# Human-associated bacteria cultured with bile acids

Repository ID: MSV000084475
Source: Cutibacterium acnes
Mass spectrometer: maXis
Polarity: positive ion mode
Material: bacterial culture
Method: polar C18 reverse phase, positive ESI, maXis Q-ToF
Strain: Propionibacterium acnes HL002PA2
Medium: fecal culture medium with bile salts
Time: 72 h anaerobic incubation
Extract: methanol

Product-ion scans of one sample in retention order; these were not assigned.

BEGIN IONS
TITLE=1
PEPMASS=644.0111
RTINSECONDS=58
86.0952 157
88.0410 110
136.0635 210
152.0550 214
156.0878 114
175.1336 161
207.1201 125
210.1135 174
214.1101 176
232.1246 134
258.0901 140
262.1305 227
272.1122 361
324.1196 125
352.1578 112
423.1924 144
438.1694 121
448.1968 240
477.1505 125
641.3349 999
642.3375 361
644.0116 477
END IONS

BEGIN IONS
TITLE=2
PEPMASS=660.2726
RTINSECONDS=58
97.0295 187
115.0392 61
133.0473 58
136.0597 44
152.0573 65
182.1225 43
200.1280 263
210.1104 56
211.0610 44
213.0920 55
218.1400 244
228.1237 240
246.1329 999
247.1372 154
248.1356 42
264.1453 288
293.0421 45
309.1459 44
350.1749 45
378.1784 244
416.1533 43
642.2595 65
END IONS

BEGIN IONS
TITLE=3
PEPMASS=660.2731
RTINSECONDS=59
86.0609 66
86.0964 47
97.0282 214
133.0511 130
152.0610 86
200.1278 222
201.1351 38
211.0592 39
218.1371 177
228.1235 232
229.0674 49
229.1257 35
246.1339 999
247.1377 103
264.1481 126
313.1329 41
378.1755 123
387.1847 44
445.7168 36
450.0741 35
524.2433 47
596.2526 59
END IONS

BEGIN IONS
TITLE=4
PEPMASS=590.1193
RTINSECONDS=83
97.0279 272
116.0915 134
152.0551 999
153.0519 169
191.0539 151
246.0264 124
248.0898 154
252.1132 146
255.0998 119
278.1193 149
298.1313 121
301.1111 114
308.1228 154
311.0769 131
340.1525 108
347.1416 124
371.0841 161
376.3900 149
444.5358 126
460.2015 131
466.6891 121
510.6808 126
END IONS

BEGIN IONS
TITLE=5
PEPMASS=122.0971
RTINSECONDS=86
75.0221 30
77.0390 353
78.0420 46
79.0551 181
84.9598 43
91.0545 31
95.0499 114
102.9447 31
103.0538 474
104.0583 74
105.0442 81
105.0702 999
106.0717 92
END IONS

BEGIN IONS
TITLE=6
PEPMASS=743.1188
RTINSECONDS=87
105.0670 69
106.0745 30
112.0490 37
122.0930 151
217.0751 33
407.0593 32
464.2979 31
540.0125 76
541.1718 33
622.0291 999
623.0390 113
624.0403 84
END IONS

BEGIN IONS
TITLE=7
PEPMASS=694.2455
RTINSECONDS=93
115.0886 115
132.0855 188
133.0494 280
187.1448 111
208.0904 109
211.0298 111
222.1209 96
234.1098 115
244.0887 132
262.1101 218
280.1201 999
298.1277 105
354.2355 96
382.0778 117
403.2200 107
422.9910 98
439.9910 100
493.1902 111
522.2911 102
543.9565 107
582.0360 158
674.2762 124
END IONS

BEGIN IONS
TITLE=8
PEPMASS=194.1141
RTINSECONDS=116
81.0458 88
82.9429 85
84.9594 53
85.0092 71
95.0160 67
95.0608 92
98.9844 83
100.9533 71
107.0488 714
108.0541 124
132.9060 88
134.0991 92
135.0430 999
136.0500 85
136.9328 94
146.0109 77
160.0198 71
177.0869 81
180.1027 53
190.9334 98
194.1151 104
END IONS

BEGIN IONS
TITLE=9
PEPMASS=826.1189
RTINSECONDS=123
188.0715 388
189.0793 43
205.0977 174
622.0272 999
623.0346 184
624.0305 37
END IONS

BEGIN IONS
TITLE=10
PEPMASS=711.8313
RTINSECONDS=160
86.0993 554
120.0780 298
159.0923 279
183.1484 218
188.0732 524
189.0842 218
205.0958 513
211.1414 538
217.0851 221
226.1163 344
264.1406 205
282.0590 207
367.2635 188
391.1939 205
414.1938 284
415.2325 999
423.2019 188
431.2020 229
462.2364 224
551.3165 199
564.7847 197
703.3273 188
END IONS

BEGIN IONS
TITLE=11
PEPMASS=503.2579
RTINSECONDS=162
84.0818 184
86.0975 386
120.0818 110
130.1066 93
136.0743 213
155.0868 136
157.1351 141
159.0996 149
169.1307 102
183.1504 271
188.0710 386
205.0984 245
215.1338 131
226.1141 101
229.1560 999
249.1586 163
272.1564 121
340.2065 121
371.1759 119
389.1819 133
415.2428 92
500.2149 91
END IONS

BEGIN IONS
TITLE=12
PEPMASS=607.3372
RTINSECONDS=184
86.0624 129
86.0963 83
184.1244 83
185.1679 155
190.1321 96
195.0366 84
213.1604 174
218.1391 141
230.1124 999
231.1191 134
245.1319 195
252.1293 86
286.1902 111
303.0843 110
337.2246 129
356.1525 104
365.2192 138
376.2140 134
397.1011 89
429.2879 96
474.2548 99
551.7625 89
END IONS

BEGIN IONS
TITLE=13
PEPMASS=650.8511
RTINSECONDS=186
86.0963 44
173.1306 73
183.1497 40
201.1245 363
212.1033 37
213.0872 126
230.1130 999
231.1151 167
245.1276 66
252.1373 45
300.1907 202
301.1980 60
337.2252 276
338.2321 49
365.2180 187
399.2091 44
463.2597 75
581.3498 41
594.3241 136
595.3271 65
609.3422 122
610.3413 70
END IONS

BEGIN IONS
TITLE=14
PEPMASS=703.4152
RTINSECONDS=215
86.0978 999
118.0843 135
181.0958 213
199.1879 195
210.0906 150
211.1462 148
217.1280 144
227.1767 319
231.1700 534
258.1109 236
292.1326 364
310.2163 175
399.2001 164
405.2290 346
408.2675 128
421.1848 132
501.2943 137
518.3091 247
543.3919 162
644.0136 278
654.3578 139
696.3948 189
END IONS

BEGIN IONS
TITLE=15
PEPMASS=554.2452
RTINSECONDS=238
197.1487 19
212.0928 14
229.1190 14
234.9259 14
277.1848 20
293.8792 17
299.1885 14
337.2447 20
406.0363 13
416.1478 14
422.0628 16
443.2986 16
500.2208 24
501.2935 16
511.3024 20
518.1802 14
518.2220 18
520.2350 18
536.2318 114
537.2389 57
539.2758 20
554.2451 999
END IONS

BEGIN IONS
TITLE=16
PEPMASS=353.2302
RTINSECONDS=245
80.9517 144
86.0951 82
109.1009 159
123.0799 105
133.1018 108
146.1039 108
155.0847 95
189.0805 127
190.0741 105
199.1548 101
221.9142 90
251.9261 82
264.8659 99
269.1331 90
280.1270 101
293.1389 73
303.1017 84
306.1705 146
308.2162 73
333.1744 105
351.3764 110
353.2306 999
END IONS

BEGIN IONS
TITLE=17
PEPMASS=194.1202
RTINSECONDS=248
91.0526 50
95.0831 67
101.9839 92
107.0487 999
118.9158 58
135.0432 852
148.0818 80
153.0624 81
175.1204 66
188.9258 76
194.1192 131
END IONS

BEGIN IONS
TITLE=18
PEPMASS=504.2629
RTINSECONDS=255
130.9791 34
147.0023 49
215.0853 48
229.1560 35
265.0378 41
273.0856 41
349.1529 54
353.1968 35
354.7874 38
369.8159 37
407.2462 41
426.2337 39
429.2251 34
429.2705 36
442.2661 35
456.2741 57
468.2496 55
484.8093 41
486.2657 72
487.2519 166
494.2425 40
504.2607 999
END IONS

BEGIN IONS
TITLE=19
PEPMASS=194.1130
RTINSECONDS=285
81.0315 48
84.9588 81
94.0744 78
96.9298 50
105.0680 71
107.0506 769
108.0481 37
124.1087 65
126.9950 71
127.0511 57
133.0675 115
135.0441 999
136.0475 85
148.1203 108
161.9600 95
171.0156 81
192.0882 62
194.1157 53
END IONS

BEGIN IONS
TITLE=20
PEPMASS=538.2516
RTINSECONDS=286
158.9651 52
184.0718 61
199.1745 66
228.9391 52
247.2555 64
266.1918 64
268.9655 69
314.9077 89
317.1313 69
338.9660 108
360.8773 54
369.0750 74
489.2642 64
502.2304 157
503.2486 105
518.1909 79
520.2467 98
521.2405 95
522.2486 89
534.1920 66
536.2057 62
538.2502 999
END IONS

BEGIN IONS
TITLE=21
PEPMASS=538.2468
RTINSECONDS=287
80.9471 128
82.9493 73
148.9930 60
156.9565 59
194.9336 63
210.9732 87
237.1028 65
280.1600 62
302.9970 60
318.7320 62
357.0645 67
361.2430 68
390.9618 68
415.2305 65
430.0607 63
474.0057 81
502.2310 125
520.1628 68
520.2457 220
521.2450 190
523.7949 70
538.2503 999
END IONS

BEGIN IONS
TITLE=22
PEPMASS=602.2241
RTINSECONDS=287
107.9697 83
164.9213 106
188.8691 95
194.9324 117
213.1517 115
217.1585 88
332.9694 90
385.1210 88
401.8414 77
402.0658 117
445.2188 86
507.2628 79
523.0451 120
540.8246 79
541.1723 83
542.1965 104
542.2775 115
544.2676 999
545.2702 259
556.2677 101
578.2327 131
602.2232 79
END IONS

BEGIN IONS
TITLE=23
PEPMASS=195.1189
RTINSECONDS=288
91.0574 122
107.0482 549
108.0530 68
112.9876 49
131.9534 40
135.0441 999
136.0459 131
136.9338 36
153.0921 47
165.9581 65
171.0344 55
END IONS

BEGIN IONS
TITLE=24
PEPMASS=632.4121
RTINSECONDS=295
108.0911 35
201.1714 40
221.0778 41
227.1812 37
245.1540 49
337.2478 54
355.2626 999
356.2654 203
373.2724 308
401.7585 36
417.2380 39
419.7571 48
428.7767 73
431.2786 299
432.2790 45
435.2471 45
447.2452 260
448.2453 85
465.2492 224
466.2475 61
483.2615 125
623.9097 66
END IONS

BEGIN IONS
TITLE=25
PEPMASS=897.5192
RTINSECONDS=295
80.9482 84
129.1030 41
197.1278 59
431.2739 70
432.2786 76
433.2860 41
453.2575 143
454.2579 75
457.7587 31
465.2509 78
471.2820 38
489.2341 999
490.2440 361
491.2401 285
492.2367 104
501.2551 32
501.7379 34
582.3300 32
855.5339 33
856.5258 46
857.5309 31
861.5435 30
END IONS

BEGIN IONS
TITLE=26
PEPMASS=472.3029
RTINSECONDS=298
90.9781 100
105.0742 94
107.0825 90
145.1040 88
161.0950 80
199.1608 92
203.0650 82
248.1739 121
254.9968 98
303.1280 102
330.2558 90
334.0757 94
355.2665 227
356.2677 78
403.1446 90
419.2270 92
431.2731 601
432.2864 191
433.2869 113
434.2924 141
465.2496 145
472.3085 999
END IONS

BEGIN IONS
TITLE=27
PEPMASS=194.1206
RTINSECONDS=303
77.0404 79
79.0496 104
83.9450 77
105.0767 85
107.0501 348
108.0525 75
131.0018 71
135.0433 999
136.0459 226
152.1117 63
186.9357 67
188.9252 75
END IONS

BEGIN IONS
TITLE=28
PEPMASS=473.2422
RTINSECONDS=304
80.9484 444
82.9432 354
95.0856 250
178.0364 312
214.9159 340
215.0825 277
219.0160 312
224.9155 243
258.8602 250
267.8381 305
303.1777 423
352.8407 236
352.9644 291
353.9290 243
357.2126 250
370.8710 257
385.2076 243
397.2711 645
431.2227 236
431.2905 520
449.2575 624
454.2892 999
END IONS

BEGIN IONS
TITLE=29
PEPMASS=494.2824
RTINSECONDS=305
86.0967 62
128.9521 71
152.8876 101
154.8827 73
184.0768 109
260.9210 83
299.0805 88
312.8805 96
315.0013 103
316.2214 68
317.1982 92
357.2024 60
370.6715 126
407.1991 75
417.2160 105
426.8840 68
431.1800 81
447.2374 83
464.2543 68
474.2270 71
478.2433 79
494.2831 999
END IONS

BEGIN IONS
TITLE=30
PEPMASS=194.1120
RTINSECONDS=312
82.9459 91
101.9492 58
102.0218 49
105.0686 121
107.0503 493
111.0068 32
114.9196 39
124.1128 54
135.0445 999
136.0533 54
137.0949 49
148.0232 35
170.9141 53
187.9362 46
END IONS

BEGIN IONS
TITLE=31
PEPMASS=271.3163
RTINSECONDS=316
82.9437 88
84.9596 118
91.9062 108
103.1313 118
109.0989 134
132.0862 77
135.0858 103
140.9171 239
157.8695 69
169.0148 90
172.9471 57
174.8925 62
184.2035 82
186.2204 999
186.9179 113
190.9279 113
194.9449 106
199.1506 88
204.9360 106
210.9027 160
213.1461 95
237.1635 64
END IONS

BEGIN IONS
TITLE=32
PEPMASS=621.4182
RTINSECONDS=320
186.9632 64
287.9480 52
289.9415 66
290.9237 57
291.9370 55
331.9552 142
333.9464 58
351.9595 164
393.9671 267
395.9611 67
411.9792 53
413.9757 209
415.9767 155
455.9825 190
457.9773 111
475.9930 204
477.9878 440
478.9847 54
540.0073 999
541.0046 142
558.0181 270
559.0235 54
END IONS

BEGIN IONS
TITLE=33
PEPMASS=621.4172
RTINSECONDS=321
248.9856 57
287.9524 45
289.9468 97
290.9290 42
291.9403 83
331.9541 124
351.9638 78
352.9429 48
353.9691 43
391.9742 58
393.9700 164
413.9798 180
415.9702 83
455.9884 236
456.9955 64
457.9831 92
475.9912 134
477.9930 257
540.0062 999
541.0198 77
558.0153 294
621.4127 63
END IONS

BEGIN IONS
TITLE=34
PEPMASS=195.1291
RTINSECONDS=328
79.0547 71
82.9299 47
97.9928 49
107.0492 261
115.9791 47
133.0896 68
135.0449 999
139.1205 53
149.9580 55
154.0709 55
END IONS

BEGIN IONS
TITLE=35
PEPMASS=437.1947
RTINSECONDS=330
80.9462 29
84.9586 29
128.9523 39
140.0702 27
153.0685 47
154.9395 30
184.0741 33
194.0938 29
224.8299 37
260.9292 24
291.1034 48
303.1242 64
303.9982 51
318.1183 30
332.9024 26
332.9659 43
333.1339 36
348.0776 37
359.0089 27
371.7198 41
435.2393 28
437.1941 999
END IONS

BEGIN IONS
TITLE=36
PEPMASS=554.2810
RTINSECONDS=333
80.9501 89
82.9434 87
97.0659 81
136.0736 94
140.0673 999
141.0715 91
145.9038 115
149.0164 83
153.9789 123
158.0757 74
162.9227 106
208.9446 81
226.9521 79
243.0339 138
244.8779 83
350.0304 96
375.1755 106
408.0302 83
415.9620 83
437.1900 280
448.8450 79
552.1398 79
END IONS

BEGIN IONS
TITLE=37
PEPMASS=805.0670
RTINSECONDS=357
415.2820 999
416.2853 215
433.2926 145
434.2961 36
END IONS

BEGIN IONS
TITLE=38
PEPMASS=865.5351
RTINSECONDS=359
80.9482 180
82.9449 135
159.0924 40
337.2730 156
338.2765 78
388.2357 46
415.2704 47
435.2454 45
437.2621 314
438.2582 71
471.2270 100
473.2421 999
474.2431 458
475.2373 525
476.2375 117
476.2881 59
478.2914 165
551.1590 44
668.4077 48
811.6434 45
823.5393 47
825.5435 67
END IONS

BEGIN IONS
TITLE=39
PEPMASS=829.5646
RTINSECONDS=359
184.0729 203
415.2805 58
437.1939 187
437.2615 999
438.2686 260
455.2740 37
548.1576 30
757.5114 42
825.5384 39
829.5657 55
END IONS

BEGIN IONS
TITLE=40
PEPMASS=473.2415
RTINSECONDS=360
80.9477 999
82.9450 173
134.0996 141
140.0695 261
209.1487 118
213.0457 138
302.2127 244
337.2800 151
347.6861 128
363.1674 103
406.7795 141
413.2288 434
415.2845 662
416.2808 223
417.2278 133
423.2553 123
431.2488 567
433.2937 125
433.3158 146
437.2706 645
458.3197 138
467.2643 156
END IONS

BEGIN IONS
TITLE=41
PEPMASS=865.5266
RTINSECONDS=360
80.9479 180
82.9427 64
247.1161 33
324.1882 36
415.2799 44
437.2681 245
438.2678 154
460.2819 38
467.2654 35
471.2245 58
473.2399 999
474.2444 380
475.2386 503
476.2498 78
478.2898 60
493.2549 33
619.8663 40
628.5177 31
671.1942 31
691.4794 42
732.0750 32
756.9584 32
END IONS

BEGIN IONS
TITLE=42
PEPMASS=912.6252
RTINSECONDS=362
106.1100 122
134.0976 155
176.9171 155
184.0707 246
296.2512 177
437.2645 158
438.2688 138
473.2526 177
488.7995 138
495.2233 125
505.2408 252
507.2114 127
520.3416 999
521.3474 321
522.2532 269
522.3444 260
542.3129 210
567.2197 127
582.1788 133
624.4927 127
735.4844 144
845.5187 163
END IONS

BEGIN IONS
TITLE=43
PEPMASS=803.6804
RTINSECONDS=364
82.9452 38
104.1063 52
128.9550 56
184.0733 999
185.0798 69
226.9492 72
280.8426 46
302.0325 46
316.9414 42
379.0289 41
404.9185 36
405.8567 36
415.2816 272
416.2823 127
433.2872 42
437.2690 36
439.2765 62
495.2336 50
542.3120 43
587.1078 45
633.7171 46
663.9890 53
END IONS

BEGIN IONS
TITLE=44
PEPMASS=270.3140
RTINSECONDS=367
79.9674 153
84.9609 134
102.1257 137
124.1356 74
125.0024 110
137.0452 125
167.0000 77
181.0270 98
186.2231 398
188.8746 105
213.1031 110
240.9688 98
255.1215 105
259.1227 81
261.0883 101
270.3125 999
END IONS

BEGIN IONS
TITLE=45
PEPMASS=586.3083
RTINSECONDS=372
86.0981 38
90.9754 36
104.1071 305
128.9543 47
146.9841 30
224.8235 39
254.1001 46
296.9679 46
313.2734 110
374.1445 31
406.7744 32
437.1978 100
459.2491 999
460.2074 33
460.2509 88
461.2488 54
462.2549 34
489.8196 34
511.2976 46
518.3190 114
519.3237 176
545.2490 46
END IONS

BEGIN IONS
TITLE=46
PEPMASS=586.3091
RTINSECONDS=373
86.0998 57
104.1068 370
125.0637 75
128.9554 136
146.9783 190
174.9588 44
196.8670 56
200.9240 46
264.8577 46
268.9409 57
282.0253 71
313.2685 132
459.2453 999
459.3300 45
460.2527 257
461.2533 57
510.1224 49
513.2125 44
518.3293 222
519.3201 211
569.2186 48
584.0473 44
END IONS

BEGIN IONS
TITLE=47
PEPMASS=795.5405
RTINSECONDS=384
90.9767 89
161.9241 68
184.0398 65
184.0726 234
184.8873 65
306.9022 72
319.2357 112
334.8520 95
455.1795 84
456.8423 72
463.2049 80
466.0662 104
469.3006 101
508.8442 68
545.1966 70
548.1911 78
582.7223 84
612.5576 78
717.8999 70
738.5792 74
781.6350 80
795.5459 999
END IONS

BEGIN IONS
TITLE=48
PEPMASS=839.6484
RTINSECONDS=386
86.0961 181
90.9757 111
105.1090 111
148.9550 126
183.1105 148
184.0746 999
200.9486 118
226.9515 325
264.2692 161
289.2570 126
294.9454 123
362.9380 136
498.9027 171
579.5284 146
652.6047 171
656.5968 878
657.5962 732
658.6070 284
780.5869 778
781.5947 689
783.6186 123
839.6595 564
END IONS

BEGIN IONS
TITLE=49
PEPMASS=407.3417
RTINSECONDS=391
85.0661 34
140.9600 41
152.9939 47
173.1263 46
184.0759 43
185.8889 102
264.2667 40
405.2584 32
405.2877 46
407.3407 999
END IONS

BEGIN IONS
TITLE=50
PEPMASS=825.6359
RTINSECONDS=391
86.0970 100
99.0785 33
125.0042 40
158.9643 44
184.0362 33
184.0730 999
186.0776 48
226.9540 42
264.2781 53
352.9145 34
484.8788 33
498.8241 40
510.9000 34
551.0561 38
642.5794 354
643.5746 170
764.6028 79
766.5714 363
767.5685 219
768.5801 59
769.6061 55
825.6400 181
END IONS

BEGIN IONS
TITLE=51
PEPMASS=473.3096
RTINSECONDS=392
86.0952 318
93.9988 416
135.0027 186
158.9664 283
200.9501 999
208.1236 230
227.1999 424
233.1183 363
315.1880 398
317.1109 477
339.0936 363
346.2458 283
415.3107 363
416.2850 301
418.2530 256
432.2901 248
471.3520 327
END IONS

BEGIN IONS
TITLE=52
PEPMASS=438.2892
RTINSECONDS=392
119.0805 90
184.8895 147
189.1654 79
201.8787 130
215.0217 95
228.1045 128
236.1200 76
255.1215 100
300.0857 95
304.9829 65
318.8507 95
364.3051 54
365.3038 100
368.3407 190
397.7943 103
410.3841 109
421.2075 90
425.3106 147
435.8244 141
436.2231 81
436.3674 204
438.2877 999
END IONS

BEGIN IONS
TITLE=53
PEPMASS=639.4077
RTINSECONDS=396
103.0807 71
140.0707 77
161.0172 54
184.0744 130
250.8901 71
258.8871 60
264.2705 173
265.2746 53
300.8135 54
341.1955 93
342.2260 60
378.9107 50
389.1995 59
390.8572 50
414.2549 50
425.2425 100
437.9868 49
475.3356 50
553.2917 63
611.5264 87
637.4999 50
639.4075 999
END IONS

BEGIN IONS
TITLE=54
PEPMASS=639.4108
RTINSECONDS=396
123.0820 49
158.9598 115
200.9524 78
226.8776 77
226.9505 78
230.9861 40
242.9486 40
264.2705 56
280.9294 53
309.0064 43
320.8609 49
458.8829 46
477.2050 44
490.8342 63
503.2350 42
556.8794 50
597.2733 41
631.7735 46
636.4310 41
636.8770 61
637.1238 55
639.4041 999
END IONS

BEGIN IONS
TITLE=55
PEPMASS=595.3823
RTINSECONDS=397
109.1021 46
140.0652 40
184.8875 126
200.9626 70
252.8737 126
257.1259 55
264.2676 40
267.1367 37
267.7387 58
287.1490 44
303.1209 49
312.3182 102
316.9739 36
321.8637 53
347.8545 54
390.7751 41
449.1463 49
519.3044 33
525.2690 52
551.2929 45
591.8853 37
595.3821 999
END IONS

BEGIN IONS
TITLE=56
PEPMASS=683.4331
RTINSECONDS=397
106.9682 102
130.0898 139
184.8868 107
186.0896 90
216.9224 205
264.2662 117
282.0546 102
285.0156 117
345.2517 102
352.8076 107
352.8960 102
355.0645 102
411.7620 107
417.2516 97
466.7808 127
487.2816 100
501.1180 100
546.3561 134
567.2785 90
601.3832 129
650.6772 97
683.4339 999
END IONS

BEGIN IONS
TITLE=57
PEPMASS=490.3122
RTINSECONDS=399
80.9494 165
86.0637 104
90.9767 109
147.1147 90
159.0798 94
184.8903 241
195.0071 102
217.0825 90
224.0421 106
261.1314 97
286.1858 120
297.0642 109
364.3360 90
372.3553 116
447.2847 130
459.2648 90
464.4319 90
476.3404 90
487.3246 180
487.3651 279
488.3148 154
490.3099 999
END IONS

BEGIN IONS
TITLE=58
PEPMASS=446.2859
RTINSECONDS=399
109.0986 65
122.0021 115
128.9541 143
158.9646 74
173.0803 76
177.1098 87
184.0727 172
184.8876 169
185.8904 104
197.0865 115
201.1245 96
275.1086 76
299.2623 78
343.2157 63
386.0403 61
400.1874 80
443.2073 85
443.3135 189
444.2517 61
446.2827 999
END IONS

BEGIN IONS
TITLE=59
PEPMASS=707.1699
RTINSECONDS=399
81.0355 44
90.9757 41
104.9919 43
124.9986 92
128.9565 54
159.9680 37
184.0726 999
184.8971 41
185.0775 140
186.0837 42
201.9619 54
202.0521 47
297.2748 40
320.8653 64
343.2243 45
352.8862 37
368.8844 44
559.3033 47
606.5362 98
683.3659 47
705.4930 72
707.1716 622
END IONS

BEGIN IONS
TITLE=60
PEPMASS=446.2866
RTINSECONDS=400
83.0609 208
90.9771 427
97.0998 281
128.9523 609
173.0288 219
177.0192 219
204.9889 234
262.8623 208
275.1074 234
299.2646 208
333.3058 219
344.0111 229
377.2460 224
403.2026 250
407.1977 208
425.0363 245
443.2888 515
443.3473 421
443.3877 276
444.3000 406
444.3259 640
446.2864 999
END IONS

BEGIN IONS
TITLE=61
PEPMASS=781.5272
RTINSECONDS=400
86.0972 34
132.9878 24
146.9827 69
184.0739 266
185.0667 21
200.9500 38
226.9483 21
242.9437 23
264.2670 22
377.1701 20
378.8646 22
378.9172 22
578.5192 23
579.5297 29
598.5506 113
599.5706 43
601.5288 31
644.0069 20
713.5610 25
722.5430 38
723.5550 30
781.5264 999
END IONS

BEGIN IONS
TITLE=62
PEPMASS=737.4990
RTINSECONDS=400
83.0832 15
86.0954 16
184.0740 360
185.0797 27
186.0796 27
190.9522 18
206.9083 18
216.9218 13
218.9343 15
226.9533 30
264.9325 28
385.1840 14
416.8969 14
420.8334 19
486.4685 14
537.5443 22
578.9026 14
581.2773 16
664.0312 14
688.4259 17
735.4478 15
737.5007 999
END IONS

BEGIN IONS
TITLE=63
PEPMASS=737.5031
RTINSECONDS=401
80.9473 8
85.1021 10
120.9900 9
124.9994 9
128.9538 18
158.9626 16
184.0742 181
185.0800 7
190.9315 8
200.9505 14
254.8762 8
264.9220 14
284.8838 7
340.3182 7
430.8977 8
537.5182 19
558.4791 10
598.5804 8
628.2385 7
735.5217 9
735.5870 9
737.5031 999
END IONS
